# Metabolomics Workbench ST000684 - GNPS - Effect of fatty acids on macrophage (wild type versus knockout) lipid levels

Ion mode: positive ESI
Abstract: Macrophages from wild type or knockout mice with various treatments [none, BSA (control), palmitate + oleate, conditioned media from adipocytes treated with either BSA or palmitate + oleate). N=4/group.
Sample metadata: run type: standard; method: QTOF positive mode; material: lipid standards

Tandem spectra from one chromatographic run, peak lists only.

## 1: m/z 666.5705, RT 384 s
59.0633;11 | 88.1129;100 | 149.0258;12 | 177.1147;13 | 276.1766;16 | 279.1623;4 | 371.3169;23 | 606.5791;24 | 631.5250;24 | 648.5432;33 | 648.5768;18 | 649.4577;6 | 649.4948;37

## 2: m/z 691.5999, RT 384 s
301.1412;31 | 413.2661;100 | 691.5952;13

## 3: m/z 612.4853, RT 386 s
183.1360;37 | 223.0950;29 | 269.1025;42 | 297.0853;10 | 465.3873;28 | 477.4012;10 | 487.0385;11 | 487.0666;13 | 493.4018;25 | 539.3978;75 | 549.4517;100 | 556.3031;18 | 577.4470;33 | 595.4955;13

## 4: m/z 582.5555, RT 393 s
59.0628;9 | 88.1120;1 | 191.1068;2 | 236.2378;1 | 253.1070;1 | 301.1429;2 | 302.1439;3 | 303.1515;4 | 304.1481;3 | 491.3686;1 | 523.4005;1 | 564.4752;1 | 565.4487;2 | 582.5541;100

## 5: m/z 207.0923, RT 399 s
80.9493;7 | 84.0845;15 | 119.0250;9 | 124.9393;64 | 151.0287;30 | 165.9673;100 | 171.9675;11 | 207.0939;12

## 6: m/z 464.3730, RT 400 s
74.0982;58 | 102.1279;3 | 149.0243;3 | 165.0371;3 | 171.1387;6 | 354.3747;3 | 381.2195;3 | 417.3251;6 | 429.3503;2 | 447.1886;3 | 447.3307;2 | 447.3827;3 | 447.3939;3 | 464.3723;100

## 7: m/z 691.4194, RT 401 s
301.1408;31 | 413.2660;100 | 691.4200;33

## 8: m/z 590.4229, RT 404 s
133.0881;1 | 175.0966;1 | 227.1920;2 | 247.2029;5 | 255.2332;1 | 291.2315;2 | 291.2435;1 | 312.1503;2 | 312.2700;2 | 427.3036;2 | 447.2604;6 | 573.3949;27 | 573.4527;4 | 590.4288;100

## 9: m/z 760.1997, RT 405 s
184.0714;2 | 207.0395;2 | 223.0647;5 | 266.9996;7 | 281.0517;7 | 297.0799;2 | 341.0153;5 | 355.0716;39 | 371.1014;44 | 429.0938;14 | 445.1206;13 | 447.0959;1 | 503.1077;2 | 760.2026;100

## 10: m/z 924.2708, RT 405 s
223.0636;2 | 266.9987;3 | 281.0508;7 | 297.0809;2 | 341.0172;9 | 355.0693;28 | 371.1011;27 | 429.0892;24 | 445.1199;17 | 503.1075;4 | 519.1390;4 | 651.1468;1 | 889.2328;16 | 924.2693;100

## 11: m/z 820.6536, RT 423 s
184.0732;11 | 762.5992;100 | 820.6532;20

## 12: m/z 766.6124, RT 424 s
184.0728;7 | 185.0741;4 | 186.0767;3 | 187.0760;1 | 329.3024;1 | 534.5121;1 | 579.5311;8 | 580.5339;9 | 581.5411;34 | 749.5065;2 | 749.5490;1 | 766.6034;100

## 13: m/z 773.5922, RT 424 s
184.0714;22 | 413.2589;7 | 413.2861;6 | 558.5316;7 | 559.5244;5 | 574.5071;10 | 575.5069;3 | 601.4862;8 | 713.4586;9 | 725.5127;7 | 762.5928;100 | 762.6350;24 | 763.5856;9 | 773.5811;58

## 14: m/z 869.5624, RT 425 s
574.5268;2 | 575.5103;4 | 590.4749;9 | 591.4832;4 | 591.5084;5 | 601.5043;2 | 601.5188;3 | 725.5010;19 | 749.4774;4 | 784.5738;70 | 809.4794;4 | 825.5753;3 | 869.5557;100

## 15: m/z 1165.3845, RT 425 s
534.5261;14 | 574.5121;80 | 575.5052;5 | 610.6000;14 | 611.5896;19 | 611.6135;5 | 612.5890;37 | 614.4473;11 | 653.4936;9 | 725.5161;27 | 784.5767;100 | 785.6060;10 | 1105.5016;5 | 1126.0570;5

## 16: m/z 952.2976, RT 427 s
334.2433;7 | 387.2827;3 | 401.1809;3 | 401.2216;3 | 492.3508;18 | 574.5153;7 | 676.5410;46 | 677.0325;14 | 677.0594;10 | 784.5944;6 | 860.7383;17 | 861.7402;3 | 916.3815;3 | 952.2975;100

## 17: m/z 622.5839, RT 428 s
71.0625;51 | 264.2512;7 | 264.2654;11 | 265.2733;32 | 266.2738;19 | 327.0836;10 | 535.5179;15 | 536.5203;52 | 536.5446;20 | 552.5278;7 | 554.5402;36 | 554.5555;7 | 605.4946;31 | 622.5898;100

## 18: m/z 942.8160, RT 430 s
264.2648;9 | 504.5174;3 | 516.5145;6 | 534.5260;100 | 552.5348;40 | 579.5331;5

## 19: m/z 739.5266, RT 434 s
413.2582;3 | 543.1728;1 | 556.5149;3 | 568.2187;2 | 579.5295;28 | 580.5385;5 | 580.5594;3 | 586.2235;14 | 599.1904;3 | 678.0240;2 | 680.5034;6 | 715.4508;3 | 718.0206;2 | 739.5216;100

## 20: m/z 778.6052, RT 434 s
59.0625;1 | 221.0487;2 | 473.3180;2 | 579.5330;59 | 593.5432;2 | 720.5526;28 | 743.6100;4 | 778.6053;100

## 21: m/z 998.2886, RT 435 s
223.0634;1 | 266.9985;2 | 281.0507;7 | 297.0810;1 | 341.0170;7 | 355.0703;20 | 371.1014;22 | 415.0370;1 | 429.0891;16 | 445.1188;14 | 503.1069;8 | 519.1398;3 | 963.2504;14 | 998.2872;100

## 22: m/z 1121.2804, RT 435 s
380.1645;4 | 429.2257;4 | 579.5256;8 | 699.4739;6 | 720.5322;5 | 742.5458;59 | 743.5704;6 | 764.5355;6 | 1008.3920;4 | 1061.4668;4 | 1099.8737;8 | 1103.3450;4 | 1103.4032;15 | 1121.2896;100

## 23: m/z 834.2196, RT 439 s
207.0295;1 | 223.0632;3 | 266.9995;3 | 281.0510;6 | 297.0805;2 | 341.0175;9 | 355.0703;22 | 371.1009;24 | 429.0886;13 | 445.1198;16 | 447.1082;1 | 503.1049;2 | 519.1368;2 | 834.2155;100

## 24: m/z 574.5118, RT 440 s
149.0226;22 | 205.0854;16 | 279.1574;50 | 296.1860;2 | 574.5126;100

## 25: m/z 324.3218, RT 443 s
86.0978;2 | 88.1132;2 | 149.0241;14 | 181.0611;1 | 205.0858;7 | 223.1060;2 | 241.1263;1 | 242.2513;2 | 279.0939;1 | 279.1604;11 | 289.1661;3 | 307.1745;2 | 307.2305;2 | 324.3257;100

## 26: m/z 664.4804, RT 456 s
383.1416;4 | 384.1444;4 | 439.2026;10 | 440.2066;16 | 495.2652;26 | 496.2695;59 | 551.3266;19 | 552.3325;69 | 607.3909;13 | 608.3951;100

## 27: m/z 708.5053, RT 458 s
495.2613;8 | 551.3343;10 | 607.3952;14 | 608.4069;2 | 655.5438;1 | 663.4549;39 | 708.5094;100

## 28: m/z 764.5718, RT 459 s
102.1291;12 | 579.5349;52 | 663.4570;4 | 764.5688;100

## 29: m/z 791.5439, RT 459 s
87.0574;18 | 129.1023;54 | 129.1369;2 | 184.0751;12 | 185.0828;3 | 579.5220;4 | 685.4085;6 | 685.4437;4 | 789.0150;3 | 791.5427;100

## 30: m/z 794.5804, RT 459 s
86.0986;2 | 114.1315;1 | 132.1394;45 | 607.5687;1 | 609.5728;3 | 696.8212;1 | 699.2736;3 | 794.5860;100
